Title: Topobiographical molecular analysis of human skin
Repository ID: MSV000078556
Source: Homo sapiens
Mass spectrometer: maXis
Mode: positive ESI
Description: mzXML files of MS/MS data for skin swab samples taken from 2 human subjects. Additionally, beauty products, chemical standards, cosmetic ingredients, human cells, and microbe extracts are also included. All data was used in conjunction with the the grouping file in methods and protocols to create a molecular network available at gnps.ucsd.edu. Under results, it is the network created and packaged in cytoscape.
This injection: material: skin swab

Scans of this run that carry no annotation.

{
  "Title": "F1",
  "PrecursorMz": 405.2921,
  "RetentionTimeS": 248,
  "peak_list": {"387.238": 999,"245.137": 288,"388.239": 275,"171.097": 260,"217.143": 254,"369.228": 229,"227.128": 212,"370.238": 115,"189.112": 103,"229.141": 84,"295.187": 69,"385.241": 65,"403.275": 61,"135.085": 57,"351.244": 57,"143.107": 55,"310.092": 55,"218.146": 52,"368.250": 52,"126.099": 50,"137.054": 50,"199.133": 50,"286.176": 50,"317.077": 50,"350.235": 50,"321.165": 48,"388.141": 48,"210.115": 46}
}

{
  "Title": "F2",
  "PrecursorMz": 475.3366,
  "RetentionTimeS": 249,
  "peak_list": {"179.047": 999,"180.046": 277,"197.152": 273,"271.152": 270,"442.249": 225,"116.013": 206,"459.256": 195,"234.086": 168,"253.139": 142,"297.248": 138,"180.147": 131,"243.207": 131,"97.098": 127,"227.131": 127,"279.227": 127,"239.128": 123,"161.134": 120,"162.022": 116,"179.142": 116,"219.100": 116,"289.167": 116,"298.243": 116,"142.085": 112,"440.339": 112,"441.247": 112,"455.262": 112,"233.088": 109,"249.159": 105}
}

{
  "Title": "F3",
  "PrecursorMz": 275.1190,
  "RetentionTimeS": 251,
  "peak_list": {"204.075": 999,"243.179": 895,"235.112": 861,"135.065": 826,"136.081": 826,"260.158": 826,"109.103": 792,"160.071": 792,"198.087": 792,"219.129": 792,"231.211": 792,"232.191": 792,"257.252": 792,"127.081": 758,"227.031": 758,"133.096": 723,"215.139": 723,"273.137": 723,"119.083": 689,"121.099": 689,"193.155": 689,"218.162": 689,"257.153": 689,"173.135": 654,"184.152": 654,"205.105": 654,"225.130": 654,"255.175": 620}
}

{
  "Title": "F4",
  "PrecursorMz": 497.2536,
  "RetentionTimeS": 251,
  "peak_list": {"261.110": 999,"262.111": 144,"179.046": 59,"337.103": 58,"259.133": 47}
}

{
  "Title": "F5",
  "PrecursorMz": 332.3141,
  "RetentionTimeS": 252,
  "peak_list": {"149.059": 999,"105.032": 247,"150.064": 175,"314.266": 171,"315.269": 90,"140.144": 54,"268.013": 54,"97.061": 50,"263.085": 50,"298.210": 50,"91.052": 48,"151.097": 46,"261.131": 46,"302.237": 46,"132.091": 44,"206.065": 44,"210.138": 44,"222.109": 44,"312.305": 44,"330.275": 44,"221.111": 42,"243.127": 42,"252.090": 42}
}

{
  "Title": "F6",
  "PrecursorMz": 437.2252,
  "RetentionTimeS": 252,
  "peak_list": {"377.157": 999,"435.274": 415,"235.134": 332,"378.160": 268,"163.073": 155,"317.134": 134,"122.064": 126,"142.078": 116,"133.103": 108,"236.135": 100,"334.094": 95,"119.086": 93,"295.153": 90,"355.171": 90,"202.112": 88,"247.139": 82,"108.052": 77,"379.169": 77,"100.043": 75,"133.064": 70,"199.116": 70,"105.034": 67,"121.068": 64,"131.070": 64,"135.046": 64,"213.158": 64,"336.122": 64,"251.184": 62}
}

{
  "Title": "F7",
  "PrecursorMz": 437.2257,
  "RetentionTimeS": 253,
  "peak_list": {"377.156": 999,"435.267": 302,"235.131": 286,"317.136": 229,"435.238": 123,"295.152": 102,"236.130": 88,"378.161": 72,"119.087": 66,"379.162": 66,"147.118": 62,"259.136": 62,"117.067": 60,"435.174": 60,"261.107": 59,"296.105": 52,"205.164": 48,"106.077": 47,"175.112": 47,"181.054": 47,"254.117": 47,"293.239": 47,"132.055": 43,"205.119": 43,"215.078": 43,"215.174": 43,"253.211": 43,"296.149": 43}
}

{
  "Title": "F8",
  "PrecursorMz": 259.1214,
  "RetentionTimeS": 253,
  "peak_list": {"164.075": 999,"232.185": 507,"163.076": 492,"145.094": 412,"153.125": 412,"193.080": 396,"164.967": 381,"215.024": 381,"256.920": 381,"139.108": 349,"257.256": 349,"139.070": 317,"210.114": 317,"223.132": 317,"167.145": 301,"222.124": 301,"251.109": 285,"105.035": 254}
}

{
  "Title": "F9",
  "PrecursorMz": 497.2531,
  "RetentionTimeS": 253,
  "peak_list": {"261.109": 999,"259.094": 804,"260.097": 148,"262.111": 127,"437.175": 95,"319.224": 60,"495.288": 57,"117.070": 47,"116.014": 46,"181.091": 46,"115.053": 45,"105.069": 41,"263.114": 41}
}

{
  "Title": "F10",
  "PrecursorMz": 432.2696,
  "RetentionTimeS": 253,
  "peak_list": {"235.132": 999,"245.137": 937,"295.155": 693,"415.231": 671,"227.127": 650,"397.222": 291,"246.144": 244,"296.158": 210,"171.099": 173,"175.111": 155,"105.069": 142,"236.133": 133,"123.041": 121,"142.080": 118,"189.110": 108,"355.182": 102,"125.100": 99,"228.128": 99,"416.242": 99,"105.034": 90,"168.985": 90,"412.172": 87,"131.079": 80,"106.071": 77,"311.213": 77,"388.207": 77,"239.021": 74,"314.138": 74}
}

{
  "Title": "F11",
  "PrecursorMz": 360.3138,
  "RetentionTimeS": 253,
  "peak_list": {"163.074": 999,"105.032": 370,"164.077": 160,"145.048": 94,"283.198": 78,"301.203": 78,"283.154": 64,"284.081": 56,"327.161": 54,"106.041": 52,"211.099": 52,"132.078": 50,"159.081": 50,"214.178": 50,"186.132": 48,"230.094": 48,"293.024": 48,"323.162": 48,"332.142": 48,"144.107": 46,"163.152": 46,"181.164": 46,"183.101": 46,"209.093": 46,"277.134": 46,"309.175": 46,"311.076": 46,"135.120": 44}
}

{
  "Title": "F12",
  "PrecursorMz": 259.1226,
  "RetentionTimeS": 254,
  "peak_list": {"105.035": 999,"164.076": 953,"137.055": 651,"236.096": 651,"163.075": 515,"235.109": 484,"227.061": 439,"161.028": 409,"205.076": 409,"106.090": 394,"204.183": 394,"227.133": 394,"245.096": 394,"220.099": 378,"245.149": 378,"257.280": 378,"176.062": 363,"215.197": 363,"184.073": 348,"202.777": 348,"217.150": 348,"225.159": 348,"246.115": 348,"160.139": 333,"163.025": 333,"171.098": 333,"174.152": 333,"191.052": 333}
}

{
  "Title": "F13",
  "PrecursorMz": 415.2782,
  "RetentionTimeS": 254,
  "peak_list": {"227.130": 999,"171.102": 613,"125.095": 528,"261.108": 511,"397.220": 369,"189.110": 346,"245.135": 284,"217.138": 255,"262.115": 244,"155.103": 216,"260.104": 210,"199.132": 193,"209.125": 187,"279.238": 176,"361.232": 176,"259.096": 165,"122.031": 159,"412.313": 159,"152.042": 153,"161.142": 153,"338.173": 153,"247.133": 148,"296.097": 148,"355.205": 148,"267.161": 142,"119.086": 136,"249.087": 136,"264.069": 136}
}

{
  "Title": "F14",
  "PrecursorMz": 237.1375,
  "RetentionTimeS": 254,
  "peak_list": {"163.075": 999,"105.033": 490,"164.080": 110,"115.075": 105,"97.061": 57}
}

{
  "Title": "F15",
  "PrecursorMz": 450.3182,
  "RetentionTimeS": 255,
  "peak_list": {"245.137": 999,"415.232": 424,"227.127": 400,"397.221": 173,"416.233": 151,"171.104": 114,"246.138": 112,"417.242": 103,"228.129": 99,"229.128": 77,"334.094": 64,"277.154": 61,"125.097": 59,"127.074": 59,"111.082": 57,"270.149": 57,"261.099": 55,"415.955": 55,"171.033": 53,"233.065": 53,"299.114": 53,"345.244": 53,"398.240": 53,"99.081": 50,"107.086": 50,"116.019": 50,"129.065": 50,"141.094": 50}
}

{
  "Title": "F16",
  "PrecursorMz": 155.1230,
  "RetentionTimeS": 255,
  "peak_list": {"109.101": 999,"137.095": 470,"110.105": 250,"95.083": 116,"109.066": 100,"91.057": 76,"95.049": 73,"119.086": 70,"138.100": 65,"99.044": 57,"107.086": 57,"105.005": 42}
}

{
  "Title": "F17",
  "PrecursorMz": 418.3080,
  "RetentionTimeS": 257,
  "peak_list": {"279.232": 999,"297.243": 527,"261.110": 114,"280.235": 114,"245.136": 101,"381.229": 101,"399.236": 101,"243.212": 97,"122.025": 90,"261.224": 85,"281.226": 83,"339.129": 78,"372.254": 76,"416.237": 76,"373.265": 69,"382.225": 64,"149.133": 59,"385.218": 57,"105.070": 55,"400.243": 55,"298.251": 54,"235.135": 52,"401.243": 52,"402.258": 52,"135.115": 49,"143.083": 45,"341.707": 45,"147.118": 43}
}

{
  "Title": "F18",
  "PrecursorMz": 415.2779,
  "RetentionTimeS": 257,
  "peak_list": {"227.127": 999,"297.241": 736,"397.221": 481,"413.306": 473,"189.112": 340,"279.230": 325,"171.100": 313,"412.305": 283,"125.096": 273,"261.109": 230,"97.102": 160,"119.088": 155,"398.222": 128,"261.219": 125,"107.085": 118,"235.132": 108,"379.245": 108,"172.106": 98,"153.090": 95,"209.121": 83,"228.131": 80,"381.255": 80,"99.046": 75,"175.048": 73,"400.246": 70,"123.123": 68,"266.122": 68,"280.236": 68}
}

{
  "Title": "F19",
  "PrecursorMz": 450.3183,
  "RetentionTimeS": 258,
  "peak_list": {"415.233": 999,"227.128": 900,"245.138": 647,"416.235": 463,"397.221": 387,"228.131": 132,"171.099": 105,"153.091": 99,"398.227": 93,"399.234": 91,"97.102": 90,"246.137": 82,"121.038": 79,"448.230": 67,"209.116": 61,"417.234": 56,"227.055": 49,"111.041": 42,"381.157": 42,"255.218": 41}
}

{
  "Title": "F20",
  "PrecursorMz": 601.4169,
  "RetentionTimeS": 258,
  "peak_list": {"365.135": 999,"283.169": 543,"261.109": 353,"107.049": 338,"366.135": 300,"284.171": 190,"262.111": 113,"365.189": 110,"147.080": 105,"599.220": 105,"337.109": 97,"361.208": 69,"421.222": 69,"503.304": 69,"189.095": 64,"210.055": 64,"219.097": 64,"161.099": 61,"290.159": 61,"364.226": 61,"482.288": 61,"163.072": 59,"185.113": 59,"233.098": 59,"290.186": 59,"519.286": 59,"107.085": 56,"220.152": 56}
}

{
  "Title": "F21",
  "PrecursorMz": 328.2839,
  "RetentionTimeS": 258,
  "peak_list": {"269.174": 999,"270.178": 176,"167.142": 167,"185.152": 124}
}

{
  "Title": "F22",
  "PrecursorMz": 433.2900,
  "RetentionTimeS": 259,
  "peak_list": {"415.232": 999,"245.138": 722,"227.128": 549,"397.221": 259,"398.225": 126,"416.233": 113,"171.099": 112,"189.112": 110,"228.130": 104,"246.141": 74,"417.243": 74,"229.129": 67,"126.099": 62,"295.148": 51,"246.180": 49,"310.109": 45,"355.186": 45,"143.087": 40,"329.138": 40}
}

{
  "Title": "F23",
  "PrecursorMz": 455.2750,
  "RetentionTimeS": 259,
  "peak_list": {"439.280": 999,"111.085": 736,"207.134": 736,"334.092": 683,"151.124": 657,"263.117": 657,"426.170": 657,"177.124": 631,"243.133": 631,"267.108": 631,"135.078": 605,"270.067": 605,"338.104": 605,"352.232": 605,"365.112": 605,"369.246": 605,"452.284": 605,"111.043": 578,"193.074": 578,"211.093": 578,"241.076": 578,"251.131": 578,"275.191": 578,"392.142": 578,"421.263": 578,"429.211": 578,"145.061": 552,"153.048": 552}
}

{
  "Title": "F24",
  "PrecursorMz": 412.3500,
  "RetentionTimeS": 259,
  "peak_list": {"227.128": 999,"410.290": 830,"377.251": 643,"379.248": 643,"155.102": 626,"154.099": 525,"215.189": 474,"251.162": 474,"202.103": 457,"279.200": 457,"387.178": 457,"295.193": 440,"345.130": 440,"269.104": 423,"127.076": 406,"173.130": 406,"227.085": 406,"306.131": 406,"105.032": 389,"125.099": 389,"142.079": 389,"160.994": 389,"185.013": 389,"221.156": 389,"262.112": 389,"264.118": 389,"409.248": 389,"109.101": 372}
}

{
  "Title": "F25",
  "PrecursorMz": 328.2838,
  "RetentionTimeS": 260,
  "peak_list": {"269.174": 999,"167.141": 195,"185.153": 167,"261.109": 159,"149.058": 143,"270.177": 138,"144.103": 56,"187.108": 53,"254.161": 52,"262.107": 52,"159.966": 48,"275.201": 48,"245.183": 45,"291.192": 45,"293.170": 45,"285.286": 43,"121.106": 41,"127.116": 41,"229.072": 41}
}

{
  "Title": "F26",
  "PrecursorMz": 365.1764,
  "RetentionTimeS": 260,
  "peak_list": {"363.207": 999,"237.102": 306,"243.094": 261,"363.171": 255,"170.098": 191,"122.035": 172,"193.080": 159,"249.162": 159,"346.202": 159,"101.062": 153,"107.030": 153,"323.083": 153,"110.973": 140,"183.067": 140,"205.051": 140,"221.055": 140,"341.089": 140,"105.068": 134,"128.060": 134,"135.078": 134,"165.133": 134,"177.090": 134,"189.086": 134,"244.098": 134,"145.097": 127,"150.062": 127,"163.075": 127,"177.132": 127}
}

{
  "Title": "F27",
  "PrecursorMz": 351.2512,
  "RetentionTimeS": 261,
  "peak_list": {"349.201": 999,"151.093": 646,"127.078": 529,"273.170": 509,"285.104": 509,"291.237": 490,"219.106": 470,"131.110": 451,"189.105": 451,"213.147": 451,"266.167": 451,"267.125": 451,"105.032": 431,"211.096": 431,"252.115": 431,"309.140": 431,"333.168": 431,"349.093": 431,"133.108": 411,"247.965": 411,"313.205": 411,"317.194": 411,"342.196": 411,"139.110": 392,"193.096": 392,"205.079": 392,"231.181": 392,"237.153": 392}
}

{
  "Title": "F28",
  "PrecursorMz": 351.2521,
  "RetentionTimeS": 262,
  "peak_list": {"349.196": 999,"130.049": 684,"135.113": 555,"163.088": 518,"95.052": 481,"124.011": 481,"261.137": 481,"148.081": 444,"213.033": 444,"335.182": 444,"156.111": 425,"131.083": 407,"206.091": 407,"221.046": 407,"228.038": 407,"179.109": 388,"193.124": 388,"265.191": 388,"314.230": 388,"215.143": 370,"243.037": 370,"275.201": 370,"287.115": 370,"333.306": 370,"119.081": 352,"129.070": 352,"138.181": 352,"235.209": 352}
}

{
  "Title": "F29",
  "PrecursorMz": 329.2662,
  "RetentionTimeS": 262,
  "peak_list": {"149.059": 999,"293.211": 562,"105.034": 305,"157.121": 284,"275.197": 215,"311.222": 185,"139.111": 175,"155.108": 154,"159.119": 130,"294.218": 122,"195.137": 114,"171.106": 103,"237.102": 103,"177.126": 90,"205.124": 87,"173.111": 85,"200.023": 82,"151.111": 80,"156.111": 80,"193.124": 80,"108.017": 77,"149.138": 77,"109.105": 72,"189.114": 72,"109.063": 69,"260.103": 69,"275.135": 69,"311.177": 69}
}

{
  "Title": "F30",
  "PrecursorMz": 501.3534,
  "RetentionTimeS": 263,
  "peak_list": {"261.109": 999,"305.247": 640,"323.258": 495,"324.260": 196,"262.112": 119,"306.249": 88,"287.235": 86,"484.274": 60,"107.087": 59,"499.210": 56,"499.271": 56,"483.345": 55,"162.018": 51,"337.107": 49,"498.199": 48,"95.085": 47,"263.112": 47,"166.121": 45,"117.069": 44,"151.108": 44,"179.047": 41,"245.137": 41,"267.154": 41,"269.226": 40,"485.269": 40,"501.353": 40}
}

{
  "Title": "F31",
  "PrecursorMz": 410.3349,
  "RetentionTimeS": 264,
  "peak_list": {"351.219": 999,"91.054": 496,"408.253": 418,"249.182": 410,"92.058": 395,"250.188": 387,"352.220": 364,"117.072": 294,"363.213": 294,"240.159": 279,"133.101": 271,"151.111": 263,"129.076": 256,"377.231": 256,"156.114": 248,"239.146": 248,"292.116": 240,"209.090": 232,"292.177": 232,"377.270": 232,"267.197": 224,"277.231": 224,"393.270": 224,"142.140": 217,"210.101": 209,"296.160": 209,"393.218": 209,"127.007": 201}
}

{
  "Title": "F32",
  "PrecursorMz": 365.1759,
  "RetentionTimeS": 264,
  "peak_list": {"363.211": 999,"345.403": 828,"159.116": 707,"358.280": 682,"111.979": 633,"133.096": 609,"179.101": 609,"282.074": 609,"151.070": 585,"152.066": 585,"203.122": 585,"270.165": 585,"348.254": 585,"109.063": 560,"261.118": 560,"269.153": 560,"341.082": 560,"342.181": 560,"225.040": 536,"277.098": 536,"349.225": 536,"119.088": 512,"132.080": 512,"237.104": 512,"252.184": 512,"283.020": 512,"329.203": 512,"335.127": 512}
}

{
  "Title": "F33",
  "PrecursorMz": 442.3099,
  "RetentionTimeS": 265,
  "peak_list": {"303.231": 999,"321.245": 624,"285.221": 543,"322.244": 483,"117.068": 443,"135.079": 402,"407.284": 396,"183.109": 322,"233.079": 309,"149.060": 302,"143.085": 288,"385.193": 282,"425.235": 255,"409.225": 241,"105.034": 235,"122.026": 228,"133.102": 228,"229.160": 228,"424.254": 228,"427.225": 221,"105.070": 215,"211.154": 215,"143.106": 208,"204.937": 201,"409.254": 201,"181.167": 194,"440.259": 194,"165.167": 188}
}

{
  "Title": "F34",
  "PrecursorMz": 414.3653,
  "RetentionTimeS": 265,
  "peak_list": {"412.237": 999,"412.302": 936,"412.200": 379,"261.105": 358,"363.259": 358,"344.121": 316,"312.256": 305,"337.235": 305,"167.071": 284,"252.206": 284,"381.272": 284,"93.074": 274,"178.134": 274,"217.130": 274,"312.158": 274,"160.990": 263,"167.042": 263,"351.262": 263,"209.154": 252,"231.120": 252,"247.086": 252,"275.007": 252,"338.261": 252,"395.227": 252,"411.232": 252,"105.068": 242,"107.084": 242,"125.060": 242}
}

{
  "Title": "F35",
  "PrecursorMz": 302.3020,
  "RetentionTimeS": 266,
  "peak_list": {"266.248": 999,"267.250": 175,"236.237": 145,"284.257": 102}
}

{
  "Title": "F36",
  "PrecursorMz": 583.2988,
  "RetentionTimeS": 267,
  "peak_list": {"117.071": 999,"581.370": 979,"267.154": 839,"523.210": 839,"245.130": 819,"359.078": 819,"580.362": 719,"147.118": 679,"128.065": 599,"283.133": 599,"317.080": 559,"284.134": 539,"569.333": 539,"570.313": 539,"581.285": 539,"195.066": 519,"391.214": 519,"105.074": 500,"141.063": 500,"159.124": 500,"166.088": 500,"197.006": 500,"268.055": 500,"118.075": 480,"129.065": 480,"177.092": 480,"238.014": 480,"238.975": 480}
}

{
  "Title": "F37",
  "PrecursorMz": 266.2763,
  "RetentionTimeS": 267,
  "peak_list": {"138.988": 999,"189.163": 964,"246.230": 964,"136.076": 928,"190.102": 856,"237.101": 856,"237.229": 856,"248.239": 856,"125.103": 821,"202.100": 821,"231.131": 821,"131.081": 785,"109.061": 749,"143.101": 749,"195.096": 749,"214.163": 749,"133.064": 714,"161.091": 714,"213.126": 714,"248.140": 714,"123.067": 678,"184.038": 678,"192.108": 678,"197.156": 678,"203.006": 678,"207.134": 678,"238.146": 678,"249.194": 678}
}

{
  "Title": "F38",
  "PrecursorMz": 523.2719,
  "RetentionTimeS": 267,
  "peak_list": {"521.340": 999,"261.112": 890,"521.261": 391,"239.127": 347,"365.130": 315,"476.312": 304,"263.121": 293,"453.499": 293,"463.190": 282,"520.290": 282,"383.187": 271,"163.075": 261,"389.686": 261,"465.204": 261,"98.100": 250,"130.079": 250,"196.014": 250,"248.115": 250,"325.204": 250,"331.186": 250,"335.207": 250,"404.265": 250,"105.034": 239,"135.081": 239,"209.121": 239,"225.034": 239,"225.156": 239,"281.147": 239}
}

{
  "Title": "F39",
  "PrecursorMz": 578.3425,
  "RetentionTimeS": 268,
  "peak_list": {"261.110": 999,"337.105": 914,"441.215": 501,"261.146": 330,"338.110": 303,"321.169": 284,"339.110": 222,"262.110": 183,"366.146": 183,"201.125": 175,"119.086": 155,"143.085": 148,"365.132": 144,"381.190": 136,"575.269": 136,"442.218": 128,"377.135": 124,"267.162": 120,"463.272": 120,"576.305": 120,"139.113": 117,"263.119": 117,"387.240": 117,"561.359": 117,"159.119": 113,"335.182": 109,"348.198": 109,"141.094": 105}
}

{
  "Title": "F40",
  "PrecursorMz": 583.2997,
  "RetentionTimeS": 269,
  "peak_list": {"563.351": 999,"267.155": 927,"523.216": 838,"129.067": 820,"349.199": 696,"581.355": 678,"143.084": 642,"581.304": 624,"151.114": 481,"254.266": 481,"350.205": 481,"370.202": 481,"163.080": 464,"195.004": 464,"367.196": 464,"441.224": 446,"524.202": 446,"549.376": 446,"169.096": 428,"180.071": 428,"427.184": 428,"454.202": 428,"580.352": 428,"169.122": 410,"227.070": 410,"242.089": 410,"321.168": 410,"454.257": 410}
}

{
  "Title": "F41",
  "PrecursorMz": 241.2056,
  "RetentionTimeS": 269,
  "peak_list": {"163.074": 999,"105.033": 450,"164.076": 133,"125.096": 78,"207.146": 59,"117.091": 42}
}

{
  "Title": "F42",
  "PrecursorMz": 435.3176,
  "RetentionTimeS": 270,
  "peak_list": {"433.255": 999,"399.242": 702,"178.997": 607,"105.036": 580,"229.139": 526,"227.126": 500,"433.217": 486,"245.142": 473,"107.048": 364,"107.087": 337,"112.995": 337,"285.125": 337,"314.219": 337,"347.157": 337,"197.143": 324,"209.044": 324,"284.142": 324,"295.182": 324,"415.292": 324,"229.160": 310,"261.104": 310,"268.113": 310,"315.182": 310,"325.293": 310,"233.077": 297,"254.155": 297,"398.166": 297,"117.068": 283}
}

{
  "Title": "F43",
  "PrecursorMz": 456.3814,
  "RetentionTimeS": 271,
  "peak_list": {"341.141": 999,"454.247": 952,"439.241": 904,"233.077": 880,"239.101": 738,"293.157": 738,"453.289": 714,"165.016": 690,"419.242": 690,"144.102": 666,"149.061": 642,"266.135": 642,"218.106": 619,"121.097": 594,"203.142": 594,"209.099": 594,"227.106": 594,"245.137": 594,"93.072": 571,"141.085": 571,"245.171": 571,"336.129": 571,"442.666": 571,"117.068": 547,"145.043": 547,"199.127": 547,"221.088": 547,"261.141": 547}
}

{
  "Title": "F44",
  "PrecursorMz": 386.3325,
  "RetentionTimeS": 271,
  "peak_list": {"384.226": 999,"117.006": 777,"144.101": 749,"299.141": 749,"371.215": 721,"183.171": 694,"342.196": 694,"158.077": 666,"211.136": 666,"215.094": 666,"197.120": 638,"259.181": 638,"349.234": 638,"95.013": 610,"145.049": 610,"173.131": 610,"183.074": 610,"190.162": 610,"123.076": 583,"153.090": 583,"193.085": 583,"207.137": 583,"208.137": 583,"234.052": 583,"369.196": 583,"178.997": 555,"240.107": 555,"246.134": 555}
}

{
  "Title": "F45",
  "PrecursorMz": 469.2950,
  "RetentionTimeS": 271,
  "peak_list": {"261.108": 999,"227.122": 432,"262.111": 402,"233.073": 283,"467.249": 224,"189.136": 216,"419.270": 194,"431.250": 194,"454.338": 194,"243.124": 186,"263.233": 186,"299.148": 186,"309.179": 186,"349.149": 186,"399.194": 186,"109.105": 179,"203.068": 179,"229.127": 179,"288.151": 179,"306.228": 179,"186.124": 171,"203.133": 171,"207.140": 171,"223.046": 171,"294.206": 171,"310.123": 171,"379.231": 171,"455.351": 171}
}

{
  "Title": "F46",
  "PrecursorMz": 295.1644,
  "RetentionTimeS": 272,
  "peak_list": {"211.075": 999,"212.079": 313,"277.212": 143,"155.107": 126,"105.034": 120,"153.076": 92,"181.062": 84,"235.210": 78,"141.073": 76,"167.150": 76,"168.057": 76,"145.063": 67,"217.150": 67,"249.184": 67,"268.039": 67,"159.116": 64,"169.120": 64,"274.085": 64,"119.017": 62,"127.110": 62,"133.106": 62,"140.069": 62,"173.134": 62,"179.109": 62,"277.101": 62,"278.221": 62,"279.145": 62,"120.088": 59}
}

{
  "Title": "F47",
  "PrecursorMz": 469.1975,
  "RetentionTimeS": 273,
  "peak_list": {"261.111": 999,"233.078": 261,"433.296": 212,"262.110": 206,"309.144": 185,"388.090": 185,"437.341": 174,"435.267": 168,"191.110": 157,"197.014": 147,"312.126": 147,"379.242": 147,"432.295": 147,"173.086": 141,"217.077": 141,"228.126": 141,"231.211": 141,"376.151": 136,"197.112": 130,"269.124": 130,"299.062": 130,"143.085": 125,"175.145": 125,"181.158": 125,"245.134": 125,"455.275": 125,"97.069": 119,"119.086": 119}
}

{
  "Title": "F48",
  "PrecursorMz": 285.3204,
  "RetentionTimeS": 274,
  "peak_list": {"240.232": 999,"241.234": 306,"106.087": 222,"213.094": 95,"251.049": 95,"282.218": 95,"101.056": 91,"153.093": 91,"241.091": 91,"127.148": 88,"161.134": 88,"267.182": 88,"131.966": 84,"145.066": 84,"200.127": 84,"229.027": 84,"251.014": 84,"191.130": 80,"242.145": 80,"242.232": 77,"269.176": 77,"139.110": 73,"159.982": 73,"183.104": 73,"198.034": 73,"223.055": 73,"247.236": 73,"95.048": 69}
}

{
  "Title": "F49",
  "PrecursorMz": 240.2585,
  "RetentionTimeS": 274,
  "peak_list": {"163.075": 999,"105.033": 535,"183.172": 155,"164.078": 149,"140.106": 78,"95.083": 65,"155.003": 55,"78.880": 53,"123.012": 51,"216.100": 51,"177.169": 49,"181.120": 47,"208.108": 47,"213.204": 47,"216.989": 45}
}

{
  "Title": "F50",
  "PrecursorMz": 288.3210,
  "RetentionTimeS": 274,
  "peak_list": {"271.190": 999,"272.194": 215,"106.087": 100,"286.292": 100,"245.174": 74,"143.037": 72,"196.025": 72,"270.129": 72,"253.208": 62,"266.187": 62,"242.257": 60,"255.184": 60,"109.061": 57,"139.038": 57,"147.120": 57,"181.157": 57,"113.058": 55,"163.142": 55,"204.024": 55,"235.167": 55,"113.883": 52,"209.160": 52,"219.076": 52,"118.906": 50,"119.905": 50,"198.062": 50,"199.163": 50,"241.231": 50}
}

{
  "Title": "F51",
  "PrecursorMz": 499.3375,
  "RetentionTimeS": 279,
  "peak_list": {"261.110": 999,"303.232": 354,"481.275": 246,"262.111": 192,"162.022": 165,"482.266": 112,"321.245": 81,"396.258": 74,"119.081": 73,"121.101": 73,"135.115": 71,"407.217": 71,"261.152": 69,"105.069": 68,"145.098": 68,"285.219": 65,"355.212": 65,"227.127": 63,"353.217": 63,"354.220": 63,"116.017": 61,"484.267": 61,"257.225": 60,"143.088": 58,"293.206": 56,"337.096": 56,"381.233": 56,"463.301": 55}
}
